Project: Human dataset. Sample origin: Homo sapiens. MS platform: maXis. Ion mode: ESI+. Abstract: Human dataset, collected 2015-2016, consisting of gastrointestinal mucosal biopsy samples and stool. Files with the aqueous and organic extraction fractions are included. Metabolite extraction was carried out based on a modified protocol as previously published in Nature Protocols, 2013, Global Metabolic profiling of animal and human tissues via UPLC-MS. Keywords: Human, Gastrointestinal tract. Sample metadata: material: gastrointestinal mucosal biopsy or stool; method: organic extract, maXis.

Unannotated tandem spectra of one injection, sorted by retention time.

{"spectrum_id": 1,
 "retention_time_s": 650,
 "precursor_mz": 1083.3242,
 "productMz": [184.0742, 703.5732, 521.2636, 185.0769, 704.5792, 725.5612, 942.5556, 726.5616, 363.9885, 778.5106, 125.0012],
 "ab": [100, 19, 10, 10, 7, 6, 4, 4, 3, 3, 3]}

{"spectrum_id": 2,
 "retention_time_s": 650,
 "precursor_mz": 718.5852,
 "productMz": [538.5209, 184.0737, 282.2800, 556.5312, 300.2903, 539.5229, 264.2697, 318.3016, 520.5078, 557.5364, 256.2644, 265.2544, 283.2827, 540.5278, 301.2918, 319.3031, 252.2699, 521.5129, 558.5339, 666.4852, 542.4973, 667.4875, 270.2769, 185.0773, 543.5010, 146.9802, 257.2658, 298.2738],
 "ab": [100, 96, 73, 67, 52, 41, 37, 34, 28, 25, 13, 13, 12, 11, 11, 10, 7, 7, 7, 6, 6, 6, 5, 5, 4, 4, 4, 4]}

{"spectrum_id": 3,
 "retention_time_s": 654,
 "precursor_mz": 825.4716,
 "productMz": [305.9781, 184.0717, 306.9781, 825.4731, 307.9783, 104.1057, 303.9792, 639.4950, 640.4883, 246.9038, 641.5041, 257.9509, 538.5140, 725.5539, 188.9887, 520.4996, 60.0533, 329.1076, 648.4595, 371.1324, 666.4768, 171.1340, 290.9992, 318.1054, 481.7522, 765.4914, 74.0567, 598.3391],
 "ab": [100, 45, 35, 15, 14, 13, 12, 10, 9, 7, 6, 6, 6, 6, 6, 5, 5, 5, 5, 5, 5, 5, 5, 5, 5, 5, 4, 4]}

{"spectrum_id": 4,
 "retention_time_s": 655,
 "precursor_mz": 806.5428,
 "productMz": [184.0717, 283.9941, 185.0751, 266.9892, 284.9971, 222.0880, 265.9839, 452.1622, 548.4692, 522.2600, 502.4907, 354.1210, 521.5071, 547.4651, 267.9936, 548.3232, 520.5005, 264.2586, 166.0569, 367.2868, 388.1891, 521.2546, 104.1054, 620.4189, 285.9899, 146.9796, 523.2501, 245.0116],
 "ab": [100, 22, 15, 9, 8, 7, 6, 6, 6, 5, 5, 5, 4, 4, 4, 4, 4, 4, 4, 4, 3, 3, 3, 3, 3, 3, 3, 3]}

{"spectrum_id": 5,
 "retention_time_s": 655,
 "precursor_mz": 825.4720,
 "productMz": [305.9762, 184.0714, 306.9805, 825.4703, 641.5018, 303.9830, 146.9796, 104.1055, 307.9771, 206.0585, 515.3575, 246.9601, 649.4722, 288.9742, 639.4876, 765.4860, 523.1755, 258.9729, 164.9905, 207.9722, 684.4286, 487.3385, 246.9007, 501.2679, 625.3787, 135.1172, 265.1898, 498.7700],
 "ab": [100, 40, 24, 16, 12, 10, 8, 6, 6, 6, 5, 5, 5, 5, 5, 4, 4, 4, 4, 4, 4, 4, 4, 4, 4, 4, 4, 4]}

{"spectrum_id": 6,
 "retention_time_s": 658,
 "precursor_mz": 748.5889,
 "productMz": [337.2749, 568.5236, 184.0723, 282.2782, 300.2893, 338.2780, 569.5307, 586.5374, 283.2784, 264.2685, 247.2416, 551.5156, 587.5510, 605.5452, 263.2353, 125.0051, 393.2404, 286.2835, 568.6154, 604.5344, 550.5195, 146.9831, 272.2634, 567.5731, 111.1196, 145.1026, 135.1209, 141.1315],
 "ab": [100, 62, 62, 42, 29, 23, 21, 17, 17, 16, 15, 13, 12, 12, 12, 10, 9, 9, 9, 9, 9, 8, 8, 8, 8, 8, 8, 8]}

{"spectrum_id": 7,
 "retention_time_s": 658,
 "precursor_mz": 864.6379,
 "productMz": [522.5211, 540.5317, 523.5294, 184.0736, 284.2965, 725.5573, 666.4802, 302.3020, 541.5379, 542.4937, 542.5425, 285.2948, 341.3381, 256.2573, 667.4973, 266.2835, 638.8686, 722.5463, 844.6115, 95.0858, 107.0876, 104.1075, 264.2641, 727.5577, 504.5176, 526.4231, 594.8772, 105.8795],
 "ab": [100, 87, 62, 57, 41, 29, 26, 25, 24, 18, 16, 16, 14, 14, 14, 13, 12, 12, 12, 12, 12, 11, 11, 11, 10, 9, 9, 9]}

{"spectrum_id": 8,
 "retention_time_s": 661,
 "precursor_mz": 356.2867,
 "productMz": [184.0696, 185.0726, 262.2467, 124.9977, 231.1376, 186.0724, 238.2097, 95.0855, 169.1076, 263.2559, 240.2305, 304.7906, 212.0178, 135.0771, 143.0055, 284.1907, 119.9529, 98.9875, 136.9478, 190.1309, 116.9631, 175.9135, 313.2007, 354.3964, 257.0777, 182.1957, 135.1140, 166.0608],
 "ab": [100, 23, 13, 12, 9, 8, 7, 6, 6, 5, 5, 5, 5, 4, 4, 4, 4, 4, 4, 4, 4, 4, 4, 4, 4, 4, 4, 4]}

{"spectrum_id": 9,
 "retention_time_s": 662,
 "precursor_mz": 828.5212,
 "productMz": [184.0695, 305.9748, 146.9785, 306.9748, 683.4465, 545.3724, 304.0821, 206.0506, 307.9763, 445.3202, 489.3429, 669.3614, 329.1020, 104.1034, 266.9947, 572.3235, 245.0131, 825.4724, 102.0855, 283.0135, 207.9937, 500.3033, 513.2399, 319.2202, 376.1047, 188.8940, 546.5223, 283.9917],
 "ab": [100, 67, 21, 18, 12, 11, 9, 9, 7, 7, 7, 6, 6, 6, 6, 6, 6, 5, 5, 5, 5, 5, 5, 5, 5, 5, 5, 4]}

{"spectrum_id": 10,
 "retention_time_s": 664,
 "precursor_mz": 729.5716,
 "productMz": [184.0694, 544.4911, 668.4813, 727.5555, 146.9783, 669.4849, 185.0721, 545.4943],
 "ab": [100, 18, 16, 12, 12, 10, 7, 7]}

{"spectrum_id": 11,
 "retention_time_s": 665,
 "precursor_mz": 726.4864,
 "productMz": [184.0692, 668.4810, 544.4933, 146.9787, 669.4842, 545.4949, 542.4775, 726.4884, 666.4672, 522.5126, 543.4250, 667.4145, 521.4420, 543.4750, 670.4848, 523.5139],
 "ab": [100, 42, 32, 29, 18, 13, 8, 7, 6, 6, 5, 4, 4, 4, 4, 3]}

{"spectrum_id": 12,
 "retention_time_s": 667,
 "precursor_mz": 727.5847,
 "productMz": [184.0766, 668.5098, 544.5157, 146.9847, 727.5837, 545.5174, 669.5114, 522.5314, 542.4987, 670.5168, 185.0802, 666.4902],
 "ab": [100, 37, 35, 25, 20, 15, 11, 5, 5, 4, 4, 4]}

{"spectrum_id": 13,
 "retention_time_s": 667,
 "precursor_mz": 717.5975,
 "productMz": [184.0769, 264.2736, 252.2723, 518.5008, 265.2759, 536.5114, 282.2841, 506.5003, 519.5037, 698.5684, 185.0798, 537.5184, 520.5137, 272.2623, 283.2869, 253.2751],
 "ab": [100, 70, 19, 19, 13, 11, 10, 6, 6, 5, 5, 4, 4, 4, 4, 3]}

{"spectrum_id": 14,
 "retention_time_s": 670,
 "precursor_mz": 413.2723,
 "productMz": [301.1438, 189.0152, 413.2688, 302.1516, 184.0785, 252.1575, 267.9265, 212.9639, 410.4732, 124.9877, 411.3145, 153.0013, 171.0085, 273.2102, 195.0503, 372.2953, 381.2854, 163.1593, 314.0246, 163.1034, 267.9720, 315.1634, 133.0632, 160.9300, 299.0262, 111.1424, 383.1624, 385.2859],
 "ab": [100, 55, 53, 26, 20, 16, 16, 15, 14, 13, 13, 12, 12, 12, 12, 12, 12, 11, 11, 11, 11, 11, 11, 11, 11, 11, 11, 10]}

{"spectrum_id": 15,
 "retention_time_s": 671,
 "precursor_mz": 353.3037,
 "productMz": [184.0762, 125.0023, 264.2712, 185.0794],
 "ab": [100, 15, 13, 8]}

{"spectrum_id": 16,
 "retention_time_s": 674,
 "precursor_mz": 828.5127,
 "productMz": [184.0688, 305.9711, 489.3378, 146.9766, 304.0842, 306.9698, 376.1056, 500.2953, 613.3306, 388.1751, 305.0364, 576.3536, 513.2350, 501.2365, 441.2191, 206.0519, 674.4267, 572.3154, 618.4152, 645.4269, 672.4166, 490.3412, 246.0744, 418.1552, 206.1587, 825.4508, 185.0718, 689.6288],
 "ab": [100, 38, 12, 12, 11, 8, 6, 6, 6, 6, 5, 5, 5, 5, 4, 4, 4, 4, 4, 4, 4, 4, 4, 3, 3, 3, 3, 3]}

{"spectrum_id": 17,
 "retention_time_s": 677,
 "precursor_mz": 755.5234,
 "productMz": [184.0694, 146.9787, 569.4388, 752.5008, 693.4297, 547.4614, 753.5045, 185.0729, 570.4426, 548.4595, 694.4365],
 "ab": [100, 29, 17, 15, 13, 10, 9, 9, 8, 7, 5]}

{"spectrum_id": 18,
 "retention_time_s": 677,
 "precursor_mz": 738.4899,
 "productMz": [184.0699, 597.4749, 556.4934, 598.4779, 311.2499, 680.4831, 547.4596, 135.1131, 681.4850, 146.9785, 557.5004, 573.4774, 312.2525, 237.2119, 495.3801, 95.0839, 735.3657, 119.0848, 595.4523, 597.5889, 462.7751, 109.1010, 266.2738, 184.1034, 439.2133, 373.9015, 167.1790, 736.4662],
 "ab": [100, 82, 81, 80, 70, 45, 32, 29, 25, 24, 22, 22, 21, 17, 15, 13, 13, 12, 12, 12, 11, 11, 11, 11, 10, 10, 10, 10]}

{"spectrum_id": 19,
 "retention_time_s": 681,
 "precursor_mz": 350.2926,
 "productMz": [184.0735, 264.2677, 124.9984, 265.2713, 185.0749, 236.2374, 263.9641, 189.0012, 166.0613, 95.0867, 265.1525, 98.9822, 201.2279, 104.1107, 179.2090, 303.2329, 148.0839, 99.0002, 124.0850, 250.2590, 266.2653, 294.1739, 125.0234, 289.0991, 151.1114, 262.0750, 265.3158, 121.1007],
 "ab": [100, 41, 13, 12, 6, 5, 5, 4, 4, 4, 4, 4, 4, 4, 4, 4, 4, 4, 3, 3, 3, 3, 3, 3, 3, 3, 3, 3]}

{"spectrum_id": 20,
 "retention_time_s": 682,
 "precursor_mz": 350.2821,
 "productMz": [184.0679, 264.2592, 124.9953, 166.0596, 265.2622, 266.2743, 125.9994, 185.0693, 104.1044, 284.2899, 217.7932, 202.8008, 98.9858, 187.1064, 280.2601, 198.9525, 212.1077, 139.9914, 86.0937, 137.1299, 172.1640, 326.3349, 133.0660, 302.7807, 176.1143, 232.9561, 254.1348, 166.9771],
 "ab": [100, 48, 24, 8, 7, 7, 7, 7, 6, 5, 5, 4, 4, 4, 4, 4, 4, 4, 4, 4, 4, 4, 4, 4, 4, 4, 4, 4]}

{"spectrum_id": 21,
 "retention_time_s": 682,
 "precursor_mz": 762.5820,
 "productMz": [582.5269, 282.2700, 184.0686, 600.5321, 300.2794, 583.5324, 264.2607, 565.5145, 564.5175, 265.2440, 601.5418, 283.2738, 623.4877, 335.2509, 342.2860, 602.5428, 467.3542, 270.2743, 621.4650, 582.6075, 201.1538, 135.1134, 146.9767, 584.5359, 180.1287, 495.3896, 318.2902, 335.1302],
 "ab": [100, 80, 76, 60, 57, 47, 31, 23, 19, 19, 19, 18, 16, 13, 13, 11, 11, 11, 10, 10, 9, 9, 9, 9, 8, 8, 8, 8]}

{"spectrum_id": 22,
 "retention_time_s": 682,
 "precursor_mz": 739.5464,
 "productMz": [184.0672, 597.4682, 680.4747, 739.5482, 556.4863, 311.2500, 598.4642, 682.4753, 264.2585, 557.4861, 737.4608, 274.0833, 159.1102, 599.4841, 164.0028, 516.4924, 693.4335, 109.0993, 146.9772, 124.9973, 232.0741, 703.5469, 681.4711, 595.4456, 179.1353, 229.1323, 203.1721, 534.5030],
 "ab": [100, 51, 38, 34, 34, 18, 17, 17, 17, 16, 15, 14, 14, 12, 12, 11, 11, 11, 11, 10, 9, 9, 9, 9, 8, 8, 8, 8]}

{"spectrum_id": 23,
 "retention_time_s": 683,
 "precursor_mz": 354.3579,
 "productMz": [184.0652, 354.3575, 264.2574, 284.2827, 124.9958, 185.0678, 285.2825, 166.0556, 116.1022, 265.2622, 286.2853, 113.0512],
 "ab": [100, 68, 30, 25, 15, 9, 7, 4, 4, 4, 3, 3]}

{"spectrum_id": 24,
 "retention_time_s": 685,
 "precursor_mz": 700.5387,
 "productMz": [184.0650, 264.2563, 265.2578, 252.2552, 282.2664, 520.4823, 521.4847, 502.4755, 682.5281],
 "ab": [100, 64, 13, 10, 8, 8, 6, 5, 4]}

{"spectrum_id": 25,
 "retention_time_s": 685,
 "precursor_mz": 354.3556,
 "productMz": [184.0647, 354.3553, 284.2817, 264.2580, 185.0674, 265.2592, 124.9940, 186.0689, 172.1597, 286.2877, 86.0998, 116.0983, 161.9606, 109.0947, 199.1318, 125.9930, 98.9790, 124.0794, 140.1022, 231.8678],
 "ab": [100, 67, 26, 15, 11, 11, 7, 5, 5, 5, 4, 4, 3, 3, 3, 3, 3, 3, 3, 3]}

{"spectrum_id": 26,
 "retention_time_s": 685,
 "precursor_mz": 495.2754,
 "productMz": [495.2751, 418.9431, 199.0252, 261.1468, 478.2896, 481.3374, 326.2637, 451.1134, 188.9871, 169.0202, 395.0617, 247.0265, 123.1159, 134.0564, 218.0277, 265.2390, 462.8023, 121.0952, 132.9884, 279.9166, 470.2899, 493.3738, 295.9326, 419.2402, 493.1976, 228.0698, 276.9283, 406.6823],
 "ab": [100, 11, 11, 10, 10, 10, 10, 9, 9, 9, 9, 9, 8, 8, 8, 8, 8, 8, 8, 8, 8, 8, 8, 8, 8, 7, 7, 7]}

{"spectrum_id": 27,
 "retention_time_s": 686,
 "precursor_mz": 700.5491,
 "productMz": [264.2599, 184.0680, 265.2633, 520.4906, 282.2714, 252.2603, 682.5378, 502.4814, 521.4954, 185.0715, 683.5410],
 "ab": [100, 90, 19, 16, 11, 10, 6, 5, 5, 3, 3]}

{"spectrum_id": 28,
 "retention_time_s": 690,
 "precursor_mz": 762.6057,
 "productMz": [184.0725, 582.5432, 623.5011, 282.2776, 185.0765, 583.5463, 337.2712, 600.5513, 624.5007, 186.0774, 300.2856, 564.5304, 264.2682, 601.5585, 203.1793, 621.4854, 301.2911, 109.1021, 283.2808, 265.2533, 534.5225, 263.2349, 318.3020, 759.5608, 330.2819, 133.1019, 467.3682, 124.9992],
 "ab": [100, 48, 41, 35, 26, 23, 23, 22, 18, 15, 14, 11, 11, 10, 8, 8, 8, 7, 7, 6, 5, 5, 5, 5, 5, 4, 4, 4]}

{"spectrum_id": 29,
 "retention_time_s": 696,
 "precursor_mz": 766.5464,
 "productMz": [184.0788, 623.5211, 467.3859, 624.5218, 337.2834, 625.5262, 367.2953, 313.2817, 468.3880, 175.1520, 161.1385, 282.2877, 756.5904, 125.1013, 719.4941, 164.0128, 483.3851, 123.1205, 395.3320, 484.3923, 339.2982, 121.1034, 354.2876, 622.4997, 185.1371, 119.0904, 239.2484, 131.0875],
 "ab": [100, 45, 35, 31, 19, 16, 13, 13, 12, 11, 10, 10, 10, 9, 9, 9, 8, 8, 8, 8, 7, 7, 7, 7, 7, 7, 7, 6]}

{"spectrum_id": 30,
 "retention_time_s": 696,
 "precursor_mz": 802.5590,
 "productMz": [184.0792, 619.4875, 146.9865, 743.4825, 744.4901, 802.5599, 620.4923, 389.3144, 185.0820, 283.0303],
 "ab": [100, 13, 11, 7, 5, 5, 5, 4, 4, 3]}
